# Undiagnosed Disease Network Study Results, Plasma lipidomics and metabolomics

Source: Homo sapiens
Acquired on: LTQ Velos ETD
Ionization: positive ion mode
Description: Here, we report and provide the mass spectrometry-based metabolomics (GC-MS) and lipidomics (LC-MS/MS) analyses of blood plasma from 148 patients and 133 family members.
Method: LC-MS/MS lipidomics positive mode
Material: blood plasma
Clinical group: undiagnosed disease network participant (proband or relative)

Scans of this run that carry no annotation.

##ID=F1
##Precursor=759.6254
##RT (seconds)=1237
mz 184.0011 intens 999
mz 185.0714 intens 273
mz 186.0951 intens 127
mz 741.6071 intens 160

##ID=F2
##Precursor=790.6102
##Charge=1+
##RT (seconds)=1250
mz 124.9997 intens 35
mz 184.0732 intens 999
mz 185.0769 intens 404
mz 186.0777 intens 411
mz 187.0812 intens 90

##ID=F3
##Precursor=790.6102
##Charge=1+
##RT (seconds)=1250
mz 184.0469 intens 999
mz 185.0297 intens 439
mz 186.0470 intens 367
mz 187.1323 intens 80

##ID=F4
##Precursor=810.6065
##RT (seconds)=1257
mz 184.0452 intens 285
mz 185.0015 intens 22
mz 625.5085 intens 36
mz 626.5193 intens 215
mz 627.5226 intens 73
mz 749.6054 intens 119
mz 750.5095 intens 999
mz 751.5060 intens 326
mz 792.6553 intens 30

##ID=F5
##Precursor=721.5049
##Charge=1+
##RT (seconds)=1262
mz 183.9359 intens 663
mz 185.1529 intens 406
mz 281.3447 intens 494
mz 378.6722 intens 116
mz 491.7148 intens 225
mz 492.4350 intens 151
mz 496.5317 intens 246
mz 521.3696 intens 116
mz 530.4995 intens 110
mz 575.6149 intens 213
mz 579.7697 intens 90
mz 580.6257 intens 183
mz 596.5472 intens 999
mz 597.8930 intens 175
mz 647.7183 intens 261
mz 663.2401 intens 311
mz 676.6237 intens 118
mz 687.3663 intens 233
mz 693.9177 intens 240
mz 694.8392 intens 224
mz 703.5932 intens 386
mz 704.6337 intens 329

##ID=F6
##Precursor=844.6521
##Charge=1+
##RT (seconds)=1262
mz 183.9421 intens 521
mz 268.0439 intens 46
mz 343.0942 intens 20
mz 450.3404 intens 20
mz 504.8981 intens 34
mz 550.2146 intens 94
mz 562.4458 intens 35
mz 659.4930 intens 426
mz 661.5001 intens 59
mz 689.1484 intens 21
mz 703.5256 intens 30
mz 782.7434 intens 26
mz 784.6390 intens 128
mz 785.5063 intens 692
mz 786.5173 intens 999

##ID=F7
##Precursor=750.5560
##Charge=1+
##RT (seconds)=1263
mz 125.0000 intens 30
mz 146.9818 intens 143
mz 184.0733 intens 999
mz 185.0769 intens 192
mz 186.0776 intens 59
mz 361.2742 intens 36
mz 387.2899 intens 29
mz 604.5374 intens 40
mz 626.5206 intens 64

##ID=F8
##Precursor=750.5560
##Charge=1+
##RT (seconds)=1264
mz 184.0429 intens 973
mz 185.0170 intens 195
mz 186.0011 intens 34
mz 359.2729 intens 60
mz 361.2990 intens 107
mz 364.2626 intens 180
mz 387.2651 intens 105
mz 390.2234 intens 468
mz 392.3704 intens 199
mz 603.5984 intens 33
mz 604.5428 intens 63
mz 607.4866 intens 21
mz 609.6755 intens 90
mz 625.5121 intens 837
mz 626.5151 intens 999
mz 627.1357 intens 26
mz 651.4287 intens 25
mz 652.5021 intens 34
mz 663.4132 intens 153
mz 706.4858 intens 27
mz 707.4880 intens 93
mz 732.6032 intens 112

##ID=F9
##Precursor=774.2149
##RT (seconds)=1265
mz 184.0089 intens 999
mz 207.0595 intens 52
mz 222.9627 intens 29
mz 237.0101 intens 790
mz 281.0565 intens 83
mz 311.0457 intens 114
mz 355.0835 intens 44
mz 371.1073 intens 36
mz 385.0533 intens 55
mz 429.0164 intens 143
mz 503.0543 intens 253
mz 632.8149 intens 43
mz 633.5869 intens 79
mz 649.5435 intens 270
mz 650.6273 intens 122
mz 675.5123 intens 60
mz 676.5210 intens 38
mz 725.2299 intens 70
mz 731.5325 intens 274
mz 741.0552 intens 72
mz 755.7506 intens 31
mz 756.7562 intens 34

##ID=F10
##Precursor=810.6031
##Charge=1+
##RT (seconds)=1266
mz 183.9884 intens 999
mz 184.9823 intens 29
mz 625.4315 intens 25
mz 626.5534 intens 110
mz 627.4730 intens 39
mz 630.6389 intens 43
mz 749.5458 intens 56
mz 750.4734 intens 592
mz 751.4546 intens 168
mz 791.5815 intens 60
mz 792.5851 intens 65

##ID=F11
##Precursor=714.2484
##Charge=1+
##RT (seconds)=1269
mz 207.0779 intens 52
mz 222.9827 intens 30
mz 237.0515 intens 999
mz 311.0875 intens 145
mz 355.0392 intens 77
mz 371.0650 intens 128
mz 385.0316 intens 61
mz 429.0646 intens 28
mz 445.1545 intens 44
mz 459.0919 intens 52
mz 533.1298 intens 30

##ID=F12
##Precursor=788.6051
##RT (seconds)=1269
mz 124.9998 intens 23
mz 184.0733 intens 999
mz 185.0769 intens 193
mz 186.0777 intens 60
